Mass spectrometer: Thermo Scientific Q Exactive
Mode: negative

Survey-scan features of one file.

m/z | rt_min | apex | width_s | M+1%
183.037 | 1.07 | 4.3e5 | 4 | -
304.086 | 1.07 | 2.7e5 | 4 | -
103.015 | 1.07 | 6.9e5 | 3 | -
85.004 | 1.07 | 3.8e5 | 2 | -
339.927 | 1.08 | 1.3e5 | 4 | 19
303.997 | 1.08 | 1.2e5 | 7 | -
86.025 | 1.11 | 1.6e5 | 19 | -
129.092 | 1.12 | 2.2e5 | 21 | 8
300.968 | 1.18 | 1.7e5 | 51 | -
118.918 | 1.27 | 1.8e5 | 38 | -
145.048 | 1.34 | 1.4e5 | 50 | -
208.934 | 1.36 | 4.4e5 | 47 | -
235.953 | 1.42 | 3.9e5 | 49 | -
210.931 | 1.42 | 1.8e5 | 47 | -
194.905 | 1.49 | 1.5e5 | 49 | -
80.917 | 1.63 | 1.3e5 | 54 | -
95.952 | 1.67 | 2.2e5 | 52 | -
250.981 | 1.76 | 1.8e5 | 47 | -
278.000 | 1.77 | 1.6e5 | 50 | -
221.030 | 1.79 | 1.2e5 | 39 | -
196.994 | 1.79 | 3.3e5 | 40 | -
154.947 | 1.80 | 1.9e5 | 42 | -
172.958 | 1.82 | 3.5e5 | 46 | -
207.994 | 1.91 | 2.3e5 | 12 | -
272.119 | 1.91 | 1.5e5 | 9 | -
199.996 | 1.92 | 1.8e5 | 10 | 19
235.101 | 1.92 | 1.3e5 | 7 | 23
300.140 | 1.93 | 1.7e5 | 9 | 36
547.261 | 1.93 | 1.1e5 | 6 | 30
228.010 | 1.94 | 1.4e5 | 8 | -
98.949 | 1.95 | 4.2e5 | 15 | -
307.129 | 1.95 | 2.8e5 | 9 | -
222.093 | 1.95 | 2.3e5 | 7 | 23
258.103 | 1.95 | 2.1e5 | 8 | 26
259.613 | 1.95 | 1.9e5 | 6 | -
221.085 | 1.95 | 1.7e5 | 7 | 24
281.132 | 1.95 | 1.6e5 | 6 | 38
279.116 | 1.95 | 1.5e5 | 7 | 35
100.946 | 1.95 | 1.3e5 | 14 | -
498.930 | 1.95 | 1.8e5 | 9 | -
505.226 | 1.95 | 1.3e5 | 8 | -
489.277 | 1.96 | 9.0e5 | 10 | 30
500.101 | 1.96 | 2.9e5 | 9 | 28
268.041 | 1.96 | 2.3e5 | 8 | 30
266.119 | 1.96 | 1.3e5 | 7 | -
259.111 | 1.97 | 8.2e5 | 6 | 3
260.109 | 1.97 | 1.7e5 | 6 | 21
309.145 | 1.97 | 1.4e5 | 7 | 39
295.129 | 1.97 | 6.3e5 | 7 | 31
321.043 | 1.97 | 4.3e5 | 13 | 18
302.137 | 1.97 | 2.6e5 | 7 | 34
301.093 | 1.97 | 2.4e5 | 6 | 34
293.176 | 1.98 | 8.5e5 | 59 | -
422.230 | 1.98 | 1.4e5 | 9 | -
308.137 | 1.98 | 9.4e5 | 8 | 36
305.049 | 1.98 | 8.4e5 | 11 | -
220.968 | 1.98 | 1.7e5 | 13 | -
280.117 | 1.99 | 4.5e5 | 7 | 27
288.122 | 2.00 | 7.5e5 | 7 | 31
307.111 | 2.00 | 3.2e5 | 11 | 32
306.052 | 2.00 | 1.4e5 | 10 | -
421.226 | 2.01 | 6.0e5 | 9 | -
465.304 | 2.01 | 3.4e5 | 9 | 28
289.130 | 2.01 | 9.7e5 | 6 | 32
481.299 | 2.01 | 3.0e5 | 9 | -
287.114 | 2.01 | 3.0e5 | 7 | -
337.205 | 2.01 | 2.6e5 | 9 | -
294.122 | 2.01 | 2.2e5 | 17 | 30
300.122 | 2.01 | 2.2e5 | 7 | -
302.119 | 2.01 | 2.0e5 | 12 | 34
381.231 | 2.01 | 1.7e5 | 8 | 20
303.629 | 2.01 | 1.7e5 | 9 | -
288.104 | 2.01 | 1.2e5 | 9 | 35
563.255 | 2.01 | 1.2e5 | 5 | 28
295.111 | 2.02 | 7.3e5 | 9 | 35
315.127 | 2.02 | 7.3e5 | 6 | 35
279.163 | 2.02 | 7.2e5 | 9 | 15
340.203 | 2.02 | 6.4e5 | 8 | -
353.200 | 2.02 | 6.0e5 | 8 | 17
290.083 | 2.02 | 3.8e5 | 6 | -
323.189 | 2.02 | 2.6e5 | 9 | -
230.090 | 2.02 | 1.3e5 | 7 | -
282.121 | 2.02 | 1.3e5 | 7 | 32
367.215 | 2.02 | 1.2e5 | 7 | -
243.033 | 2.02 | 1.2e5 | 12 | -
200.986 | 2.02 | 1.1e5 | 13 | -
315.109 | 2.03 | 2.6e5 | 10 | 39
294.104 | 2.03 | 2.3e5 | 8 | 31
266.101 | 2.03 | 2.1e5 | 5 | -
218.979 | 2.03 | 1.9e5 | 13 | -
317.143 | 2.03 | 1.8e5 | 6 | 41
217.976 | 2.04 | 6.5e5 | 13 | -
216.994 | 2.04 | 6.4e5 | 6 | -
301.129 | 2.05 | 6.8e5 | 10 | -
267.109 | 2.05 | 4.7e5 | 6 | 25
296.065 | 2.05 | 1.8e5 | 6 | 28
282.056 | 2.05 | 1.5e5 | 5 | 28
309.127 | 2.05 | 6.5e5 | 10 | 32
280.040 | 2.05 | 4.8e5 | 5 | 21
316.116 | 2.05 | 4.2e5 | 10 | 33
250.145 | 2.05 | 3.9e5 | 9 | -
302.101 | 2.05 | 2.4e5 | 10 | 29
267.098 | 2.05 | 2.0e5 | 5 | 25
301.112 | 2.05 | 1.5e5 | 10 | 29
497.184 | 2.05 | 1.3e5 | 13 | 34
341.195 | 2.05 | 1.2e5 | 8 | -
310.636 | 2.05 | 1.1e5 | 9 | -
397.226 | 2.06 | 2.8e5 | 8 | 25
239.997 | 2.06 | 2.2e5 | 18 | -
307.064 | 2.06 | 1.8e5 | 11 | 18
289.122 | 2.06 | 1.8e5 | 8 | 29
217.496 | 2.06 | 1.1e5 | 6 | -
310.135 | 2.07 | 3.1e5 | 9 | -
224.062 | 2.07 | 2.6e5 | 5 | -
268.106 | 2.07 | 1.6e5 | 6 | -
315.136 | 2.08 | 2.0e5 | 9 | -
311.144 | 2.08 | 1.9e5 | 8 | 34
246.576 | 2.08 | 1.4e5 | 7 | -
249.149 | 2.08 | 1.3e5 | 7 | -
301.645 | 2.08 | 1.2e5 | 5 | 49
363.221 | 2.08 | 1.2e5 | 6 | -
303.127 | 2.09 | 4.9e5 | 9 | -
323.124 | 2.09 | 3.9e5 | 7 | 37
201.022 | 2.09 | 2.2e5 | 13 | -
535.271 | 2.09 | 1.8e5 | 8 | -
653.300 | 2.09 | 1.8e5 | 8 | 43
441.252 | 2.09 | 1.5e5 | 7 | -
547.282 | 2.09 | 1.3e5 | 8 | 40
299.629 | 2.09 | 2.9e5 | 7 | 31
335.189 | 2.09 | 1.9e5 | 6 | -
230.996 | 2.09 | 1.7e5 | 13 | -
246.075 | 2.10 | 5.6e5 | 7 | -
283.110 | 2.10 | 5.4e5 | 7 | 18
215.997 | 2.11 | 1.5e5 | 13 | -
263.583 | 2.11 | 1.9e5 | 5 | 41
307.158 | 2.12 | 7.2e5 | 6 | 15
324.132 | 2.12 | 5.2e5 | 8 | 34
297.628 | 2.12 | 3.0e5 | 10 | -
304.135 | 2.12 | 2.9e5 | 7 | -
537.324 | 2.12 | 2.3e5 | 7 | -
318.132 | 2.12 | 1.4e5 | 12 | -
318.011 | 2.12 | 1.3e5 | 6 | -
247.082 | 2.12 | 5.5e5 | 6 | 27
839.486 | 2.12 | 4.4e5 | 5 | 61
321.174 | 2.12 | 4.3e5 | 6 | 17
841.500 | 2.12 | 3.5e5 | 6 | 48
497.293 | 2.12 | 3.0e5 | 8 | 29
471.149 | 2.12 | 2.0e5 | 6 | 25
317.212 | 2.12 | 1.8e5 | 5 | 26
553.319 | 2.12 | 1.6e5 | 10 | 36
817.501 | 2.12 | 1.2e5 | 6 | 48
243.992 | 2.13 | 5.7e5 | 12 | -
284.606 | 2.13 | 2.0e5 | 5 | 33
230.013 | 2.13 | 1.7e5 | 11 | -
761.216 | 2.13 | 1.2e5 | 5 | 44
294.627 | 2.14 | 2.8e5 | 5 | -
315.196 | 2.14 | 2.2e5 | 5 | 20
380.104 | 2.14 | 1.9e5 | 6 | 44
287.626 | 2.14 | 1.5e5 | 4 | -
105.920 | 2.14 | 1.5e5 | 16 | -
297.127 | 2.15 | 9.6e5 | 11 | 5
287.619 | 2.15 | 3.2e5 | 5 | -
297.243 | 2.15 | 1.9e5 | 6 | -
560.235 | 2.15 | 1.6e5 | 6 | -
316.970 | 2.15 | 1.3e5 | 15 | -
223.134 | 2.16 | 3.8e5 | 7 | 15
269.212 | 2.16 | 2.0e5 | 5 | 18
434.238 | 2.16 | 1.9e5 | 5 | -
239.013 | 2.16 | 8.8e5 | 8 | -
290.083 | 2.16 | 5.4e5 | 5 | 26
373.180 | 2.16 | 2.4e5 | 5 | -
268.997 | 2.16 | 2.3e5 | 9 | -
229.958 | 2.16 | 2.2e5 | 18 | -
183.175 | 2.16 | 1.5e5 | 5 | -
495.278 | 2.16 | 1.5e5 | 12 | -
229.181 | 2.16 | 1.3e5 | 5 | -
257.176 | 2.17 | 2.8e5 | 5 | 18
315.624 | 2.17 | 2.1e5 | 10 | -
281.620 | 2.17 | 3.3e5 | 5 | 40
430.205 | 2.17 | 1.5e5 | 5 | -
311.124 | 2.18 | 1.4e5 | 11 | 39
303.109 | 2.19 | 9.6e5 | 6 | 30
551.267 | 2.19 | 2.7e5 | 6 | 31
217.017 | 2.19 | 2.2e5 | 7 | -
315.978 | 2.19 | 1.5e5 | 17 | -
562.251 | 2.19 | 1.2e5 | 4 | -
307.627 | 2.20 | 5.9e5 | 7 | -
293.612 | 2.20 | 4.0e5 | 11 | 31
317.124 | 2.20 | 2.0e5 | 18 | 37
225.133 | 2.20 | 1.9e5 | 4 | 28
255.088 | 2.20 | 1.9e5 | 5 | 29
451.273 | 2.20 | 1.8e5 | 5 | 26
277.598 | 2.20 | 1.8e5 | 7 | 34
116.907 | 2.20 | 1.2e5 | 7 | -
304.117 | 2.20 | 3.2e5 | 16 | 33
203.002 | 2.20 | 3.1e5 | 7 | -
497.167 | 2.20 | 2.9e5 | 5 | 30
209.118 | 2.20 | 2.2e5 | 5 | -
249.077 | 2.21 | 1.7e5 | 5 | -
207.102 | 2.21 | 1.3e5 | 5 | -
